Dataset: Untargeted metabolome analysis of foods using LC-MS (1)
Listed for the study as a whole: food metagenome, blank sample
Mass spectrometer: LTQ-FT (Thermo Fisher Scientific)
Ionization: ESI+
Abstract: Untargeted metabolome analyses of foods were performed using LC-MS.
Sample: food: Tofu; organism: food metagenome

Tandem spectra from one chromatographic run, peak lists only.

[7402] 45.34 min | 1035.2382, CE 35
1022.833 = 95; 1010.047 = 188; 1004.861 = 186; 977.269 = 921; 957.711 = 537; 935.387 = 148; 913.579 = 999; 810.463 = 221; 781.082 = 247; 651.985 = 759; 606.482 = 768; 535.216 = 77; 516.150 = 179; 496.213 = 284

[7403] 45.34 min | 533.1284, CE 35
448.720 = 22; 405.231 = 12; 287.146 = 239; 286.073 = 999; 285.151 = 724

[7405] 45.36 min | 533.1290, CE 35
285.098 = 999

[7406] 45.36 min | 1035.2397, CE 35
1018.779 = 787; 1018.095 = 196; 1005.435 = 414; 991.288 = 94; 947.235 = 190; 789.356 = 999; 763.538 = 854; 707.291 = 202; 685.358 = 267; 539.328 = 275; 455.395 = 106

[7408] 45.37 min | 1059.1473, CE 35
1041.071 = 197; 1015.074 = 917; 973.100 = 999; 929.006 = 133; 812.219 = 91; 811.037 = 319; 767.002 = 38; 719.272 = 57; 718.169 = 74; 716.991 = 106; 701.146 = 43; 675.142 = 860; 671.075 = 46; 633.228 = 80; 615.187 = 40; 573.179 = 50; 557.026 = 65; 513.059 = 195; 471.113 = 434; 381.063 = 38; 369.179 = 81; 327.247 = 63

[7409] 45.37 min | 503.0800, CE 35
255.043 = 999

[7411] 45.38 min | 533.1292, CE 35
285.116 = 999

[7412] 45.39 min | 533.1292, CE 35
287.198 = 162; 286.106 = 999; 285.100 = 725

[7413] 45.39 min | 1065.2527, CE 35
1047.203 = 999; 1021.369 = 57; 1020.644 = 153; 1002.143 = 172; 979.186 = 892; 978.280 = 172; 904.675 = 82; 900.137 = 117; 817.150 = 183; 813.993 = 280; 651.362 = 82

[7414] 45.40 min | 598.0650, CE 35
574.654 = 246; 573.679 = 21; 557.090 = 999; 556.480 = 163; 512.977 = 12; 512.060 = 16; 471.089 = 43

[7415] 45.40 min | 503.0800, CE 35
255.090 = 999

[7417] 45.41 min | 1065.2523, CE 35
1048.874 = 137; 1046.815 = 999; 1027.160 = 300; 1021.384 = 276; 1020.542 = 47; 996.770 = 437; 991.386 = 259; 979.015 = 730; 939.552 = 394; 900.266 = 110; 892.508 = 335; 817.097 = 612; 807.597 = 480; 720.860 = 87; 567.280 = 205; 560.389 = 135; 533.771 = 381; 451.479 = 94

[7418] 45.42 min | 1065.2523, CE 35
1052.506 = 584; 1050.650 = 451; 1047.959 = 372; 1044.468 = 999; 1038.338 = 419; 1029.669 = 535; 1025.551 = 380; 1022.119 = 201; 1011.946 = 176; 979.990 = 286; 917.932 = 269; 873.557 = 171; 730.769 = 98; 686.987 = 214; 685.366 = 808; 657.077 = 530; 593.234 = 479; 564.953 = 489; 507.534 = 198; 295.166 = 237

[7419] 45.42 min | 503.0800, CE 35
255.083 = 999

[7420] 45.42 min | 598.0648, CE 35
574.455 = 227; 556.905 = 999; 471.083 = 43

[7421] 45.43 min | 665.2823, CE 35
647.203 = 999; 638.432 = 10; 633.223 = 28; 615.325 = 47

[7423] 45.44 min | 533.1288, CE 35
286.106 = 161; 285.124 = 999

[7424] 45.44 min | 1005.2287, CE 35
992.576 = 222; 990.633 = 999; 988.685 = 423; 986.912 = 780; 971.231 = 203; 878.261 = 96; 819.600 = 233; 796.473 = 302; 785.010 = 219; 475.122 = 215; 306.896 = 772

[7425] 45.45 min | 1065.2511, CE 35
1047.192 = 555; 1038.184 = 160; 1022.022 = 999; 982.295 = 67; 979.238 = 834; 973.741 = 127; 925.837 = 105; 892.967 = 248; 870.469 = 167; 817.269 = 525; 806.095 = 67; 761.387 = 119; 702.290 = 413; 693.872 = 82; 493.483 = 127; 457.214 = 134

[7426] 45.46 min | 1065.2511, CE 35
1051.343 = 422; 1050.593 = 287; 1044.554 = 999; 1043.749 = 746; 1039.634 = 191; 1035.829 = 380; 1030.021 = 77; 1027.763 = 170; 1026.281 = 242; 986.071 = 267; 980.285 = 136; 960.035 = 145; 944.676 = 428; 870.808 = 71; 859.033 = 105; 846.807 = 133; 834.543 = 287; 817.716 = 169; 817.022 = 139; 652.367 = 102; 638.604 = 172; 565.093 = 489

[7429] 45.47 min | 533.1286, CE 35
286.120 = 132; 285.096 = 999

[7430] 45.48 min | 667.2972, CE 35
649.259 = 58; 648.196 = 42; 635.263 = 999; 631.286 = 79; 617.182 = 82; 607.357 = 42; 599.308 = 49; 591.314 = 29; 575.288 = 29; 510.209 = 619; 496.129 = 71; 494.256 = 10; 478.135 = 110; 452.359 = 128; 401.281 = 23; 337.250 = 25

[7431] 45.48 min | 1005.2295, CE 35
998.557 = 84; 989.625 = 112; 988.035 = 222; 985.057 = 266; 982.477 = 999; 975.002 = 416; 967.274 = 107; 961.482 = 190; 924.556 = 483; 920.840 = 132; 887.508 = 138; 870.282 = 483; 844.504 = 214; 803.283 = 172; 797.664 = 145; 795.962 = 142; 766.664 = 174; 759.130 = 138; 753.061 = 215; 744.886 = 302; 672.803 = 77; 455.396 = 64

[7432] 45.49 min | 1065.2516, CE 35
1050.884 = 528; 1047.184 = 798; 1041.776 = 540; 1037.844 = 130; 1026.595 = 533; 980.456 = 323; 940.250 = 180; 935.166 = 999; 898.574 = 127; 894.507 = 169; 885.630 = 96; 884.869 = 933; 874.096 = 612; 871.412 = 167; 869.809 = 62; 847.587 = 169; 833.455 = 146; 820.384 = 352; 691.641 = 492; 540.852 = 429; 425.464 = 118; 325.068 = 62

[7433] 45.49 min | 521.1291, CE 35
503.045 = 999; 485.151 = 417; 472.943 = 16; 440.989 = 35; 399.228 = 20; 383.251 = 34; 381.176 = 158; 339.173 = 51; 315.187 = 221; 297.178 = 95; 273.110 = 114; 195.126 = 14

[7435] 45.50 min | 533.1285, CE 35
286.142 = 65; 285.117 = 999

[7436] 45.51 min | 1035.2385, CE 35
1017.528 = 413; 980.300 = 465; 975.585 = 104; 973.524 = 152; 923.639 = 361; 918.049 = 354; 787.232 = 578; 774.101 = 999; 765.279 = 104; 764.516 = 144; 701.275 = 338; 537.441 = 168; 448.468 = 361

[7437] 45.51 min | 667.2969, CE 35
649.237 = 55; 635.378 = 999; 631.305 = 76; 617.316 = 90; 607.356 = 43; 599.357 = 59; 591.281 = 24; 575.226 = 39; 510.196 = 737; 496.043 = 65; 478.119 = 111; 452.345 = 130; 401.241 = 17; 337.180 = 30

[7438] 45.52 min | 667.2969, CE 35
650.307 = 67; 649.174 = 33; 636.290 = 999; 635.319 = 650; 632.303 = 67; 618.349 = 94; 617.268 = 49; 608.354 = 37; 607.263 = 34; 600.367 = 56; 599.367 = 27; 592.343 = 26; 591.390 = 27; 576.351 = 29; 511.258 = 530; 510.214 = 508; 497.216 = 34; 496.078 = 49; 479.297 = 92; 478.091 = 62; 453.392 = 90; 452.327 = 101

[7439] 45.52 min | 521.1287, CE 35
503.133 = 999; 485.145 = 243; 466.999 = 11; 441.352 = 17; 423.221 = 12; 399.347 = 11; 383.283 = 19; 381.132 = 92; 339.153 = 39; 315.017 = 182; 297.237 = 73; 273.256 = 95; 195.078 = 18

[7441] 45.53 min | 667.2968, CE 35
649.397 = 53; 635.289 = 999; 631.273 = 89; 617.231 = 91; 607.355 = 34; 599.340 = 39; 591.289 = 20; 575.221 = 24; 510.179 = 664; 496.144 = 68; 478.151 = 106; 452.352 = 128; 401.257 = 20; 337.243 = 19

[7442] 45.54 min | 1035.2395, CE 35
1026.096 = 136; 1022.820 = 257; 1020.770 = 999; 1019.556 = 299; 1017.363 = 236; 1008.036 = 363; 975.786 = 323; 922.328 = 257; 907.250 = 275; 898.958 = 224; 891.245 = 356; 877.802 = 203; 870.615 = 245; 830.103 = 843; 787.178 = 145; 779.861 = 640; 742.991 = 145; 638.914 = 313; 635.065 = 162; 597.482 = 133; 590.459 = 419; 576.361 = 211

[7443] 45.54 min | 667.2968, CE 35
650.221 = 51; 649.187 = 40; 636.330 = 959; 635.309 = 999; 632.289 = 54; 631.331 = 85; 618.216 = 79; 617.270 = 76; 608.235 = 28; 607.204 = 28; 600.244 = 36; 599.273 = 25; 511.257 = 491; 510.238 = 709; 497.091 = 50; 496.075 = 74; 479.143 = 82; 478.134 = 102; 453.260 = 98; 452.271 = 124; 401.151 = 34; 337.116 = 22

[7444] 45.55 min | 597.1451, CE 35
587.487 = 120; 581.062 = 164; 579.913 = 125; 579.195 = 825; 578.186 = 123; 574.134 = 199; 564.938 = 214; 561.263 = 332; 556.179 = 999; 554.859 = 285; 553.517 = 525; 540.348 = 129; 500.862 = 155; 494.890 = 114; 463.255 = 165; 458.505 = 209; 435.955 = 114; 434.319 = 114; 416.895 = 198; 391.254 = 115; 254.998 = 114; 206.941 = 182

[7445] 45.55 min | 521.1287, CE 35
512.474 = 12; 503.067 = 999; 485.074 = 341; 477.000 = 17; 467.144 = 42; 422.904 = 17; 401.105 = 17; 399.233 = 10; 383.053 = 24; 381.098 = 142; 346.175 = 15; 339.115 = 60; 315.065 = 194; 297.104 = 31; 273.186 = 55; 195.041 = 16

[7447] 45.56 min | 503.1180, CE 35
255.061 = 999

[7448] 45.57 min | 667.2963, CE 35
650.262 = 20; 649.318 = 37; 636.291 = 310; 635.348 = 999; 632.401 = 23; 631.267 = 64; 618.354 = 28; 617.291 = 70; 608.345 = 13; 607.308 = 35; 599.320 = 34; 591.316 = 26; 575.241 = 22; 511.307 = 143; 510.238 = 584; 496.135 = 70; 479.249 = 27; 478.172 = 91; 453.403 = 23; 452.289 = 94; 401.169 = 15; 337.192 = 23

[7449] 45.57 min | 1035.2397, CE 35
1016.349 = 294; 990.519 = 844; 987.702 = 999; 748.280 = 841; 654.482 = 228; 553.280 = 504; 411.221 = 315

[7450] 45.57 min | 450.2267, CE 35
432.185 = 26; 361.283 = 19; 321.147 = 999; 304.153 = 147; 303.268 = 30

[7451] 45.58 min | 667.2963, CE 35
651.321 = 50; 650.298 = 35; 637.323 = 999; 636.325 = 716; 635.586 = 101; 633.213 = 49; 632.185 = 49; 619.366 = 95; 618.379 = 71; 609.456 = 37; 593.271 = 31; 512.228 = 469; 511.233 = 424; 510.357 = 169; 498.102 = 42; 497.161 = 42; 480.146 = 65; 479.234 = 69; 478.445 = 43; 454.301 = 83; 453.349 = 64; 452.335 = 52

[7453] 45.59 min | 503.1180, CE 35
255.052 = 999

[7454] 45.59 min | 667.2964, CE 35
651.309 = 32; 650.282 = 40; 637.307 = 554; 636.282 = 999; 633.295 = 32; 632.316 = 60; 619.365 = 44; 618.229 = 52; 608.178 = 45; 601.276 = 26; 600.320 = 34; 592.273 = 27; 512.174 = 234; 511.212 = 444; 510.236 = 155; 497.208 = 41; 480.272 = 31; 479.187 = 72; 478.136 = 25; 454.229 = 41; 453.259 = 94; 452.264 = 30

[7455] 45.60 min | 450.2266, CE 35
432.301 = 31; 361.289 = 22; 321.197 = 999; 304.144 = 140; 303.274 = 35

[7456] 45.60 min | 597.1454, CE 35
587.055 = 240; 582.467 = 373; 579.269 = 222; 578.392 = 524; 574.480 = 329; 573.517 = 303; 565.417 = 176; 564.471 = 174; 556.177 = 999; 555.449 = 682; 553.270 = 290; 552.016 = 256; 550.518 = 176; 507.331 = 169; 499.784 = 307; 439.441 = 219; 420.758 = 471; 416.328 = 269; 373.297 = 216; 356.659 = 161; 207.109 = 318; 206.148 = 148

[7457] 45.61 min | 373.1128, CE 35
363.698 = 125; 355.208 = 42; 354.264 = 14; 327.172 = 29; 325.395 = 11; 322.945 = 29; 312.886 = 21; 295.011 = 531; 246.862 = 42; 235.013 = 29; 229.202 = 16; 203.195 = 13; 186.904 = 442; 181.062 = 60; 126.976 = 999; 109.025 = 20

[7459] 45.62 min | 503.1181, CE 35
255.081 = 999

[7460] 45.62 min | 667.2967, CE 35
651.361 = 50; 650.226 = 43; 637.287 = 999; 636.297 = 996; 633.414 = 59; 632.314 = 61; 619.368 = 78; 618.339 = 71; 609.358 = 45; 608.324 = 38; 601.310 = 33; 600.066 = 38; 512.222 = 376; 511.237 = 488; 510.226 = 160; 497.163 = 57; 480.207 = 66; 479.169 = 72; 478.237 = 34; 454.406 = 61; 453.321 = 90; 452.185 = 46

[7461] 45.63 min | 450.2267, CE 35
432.352 = 39; 361.163 = 26; 321.165 = 999; 304.216 = 161; 303.153 = 22

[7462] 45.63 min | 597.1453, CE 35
587.906 = 288; 584.626 = 224; 579.341 = 685; 573.719 = 171; 572.795 = 999; 564.688 = 680; 556.072 = 917; 550.440 = 136; 537.271 = 143; 532.449 = 149; 506.974 = 287; 457.267 = 198; 456.396 = 188; 451.988 = 155; 439.282 = 127; 435.301 = 304; 420.389 = 222; 417.137 = 280; 364.326 = 129; 303.854 = 212; 207.140 = 175; 174.983 = 132

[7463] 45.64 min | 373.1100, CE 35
364.100 = 24; 355.178 = 29; 354.308 = 37; 312.902 = 40; 308.954 = 16; 294.953 = 566; 256.166 = 14; 246.812 = 60; 235.172 = 66; 186.933 = 440; 180.891 = 26; 168.958 = 107; 127.004 = 999; 108.958 = 67

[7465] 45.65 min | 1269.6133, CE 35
1233.153 = 78; 1230.409 = 999; 1170.547 = 860; 1164.846 = 139; 1098.022 = 420; 1010.286 = 165; 793.664 = 230; 745.875 = 70; 679.274 = 165; 593.375 = 272; 519.303 = 247; 494.833 = 922; 470.352 = 586

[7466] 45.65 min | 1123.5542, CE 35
1069.514 = 622; 994.994 = 58; 990.982 = 71; 989.978 = 178; 982.362 = 117; 974.005 = 999; 969.533 = 403; 879.066 = 127; 785.823 = 142; 775.983 = 50; 686.419 = 129; 398.827 = 140

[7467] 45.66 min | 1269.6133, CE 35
1248.092 = 999; 1227.306 = 641; 1174.408 = 533; 1164.165 = 210; 1153.756 = 230; 1152.149 = 710; 1150.964 = 280; 1136.323 = 216; 1119.063 = 689; 1000.517 = 102; 945.856 = 90; 924.336 = 226; 865.142 = 102; 833.892 = 698; 832.455 = 102; 781.412 = 400; 631.377 = 66; 615.439 = 288

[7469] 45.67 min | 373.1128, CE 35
358.020 = 28; 355.259 = 182; 354.365 = 19; 353.377 = 29; 344.271 = 20; 341.409 = 20; 339.809 = 41; 327.304 = 38; 312.812 = 26; 295.014 = 558; 291.351 = 20; 285.137 = 33; 251.220 = 24; 247.018 = 74; 235.912 = 17; 234.966 = 66; 215.067 = 29; 186.969 = 528; 181.137 = 67; 169.102 = 193; 126.992 = 999; 109.064 = 47

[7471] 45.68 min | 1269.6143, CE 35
1251.626 = 224; 1203.193 = 205; 1177.874 = 271; 1151.574 = 536; 1095.370 = 406; 1072.738 = 377; 1034.450 = 549; 1025.285 = 95; 997.762 = 539; 938.495 = 999; 924.619 = 170; 914.570 = 165; 788.246 = 413; 778.285 = 558; 481.520 = 83

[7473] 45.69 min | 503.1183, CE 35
485.585 = 15; 417.322 = 13; 324.340 = 12; 256.050 = 949; 255.078 = 999

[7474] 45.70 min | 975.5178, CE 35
963.636 = 194; 962.298 = 156; 960.212 = 279; 959.471 = 362; 958.718 = 999; 957.317 = 429; 954.404 = 104; 952.660 = 420; 951.586 = 395; 949.178 = 113; 942.883 = 112; 936.307 = 271; 930.725 = 213; 928.991 = 454; 899.807 = 262; 898.927 = 163; 842.799 = 223; 813.121 = 227; 765.494 = 187; 615.456 = 424; 573.375 = 136; 457.162 = 247

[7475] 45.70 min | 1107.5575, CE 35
1088.844 = 197; 1078.705 = 179; 1041.946 = 329; 986.482 = 149; 945.908 = 337; 886.515 = 618; 883.810 = 533; 765.253 = 638; 734.080 = 999; 730.781 = 197; 587.266 = 162

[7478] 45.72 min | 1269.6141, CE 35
1224.494 = 560; 1213.355 = 97; 1207.856 = 999; 1189.170 = 440; 1073.294 = 358; 1044.931 = 331; 996.865 = 194; 968.636 = 167; 962.625 = 290; 945.670 = 796; 944.050 = 734; 903.520 = 241; 873.131 = 568; 389.766 = 152

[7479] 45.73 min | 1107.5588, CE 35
1093.428 = 365; 1088.088 = 999; 1085.772 = 380; 1025.894 = 229; 987.508 = 348; 985.620 = 432; 970.687 = 292; 969.422 = 770; 965.797 = 571; 922.560 = 96; 909.947 = 204; 741.262 = 102; 675.553 = 141
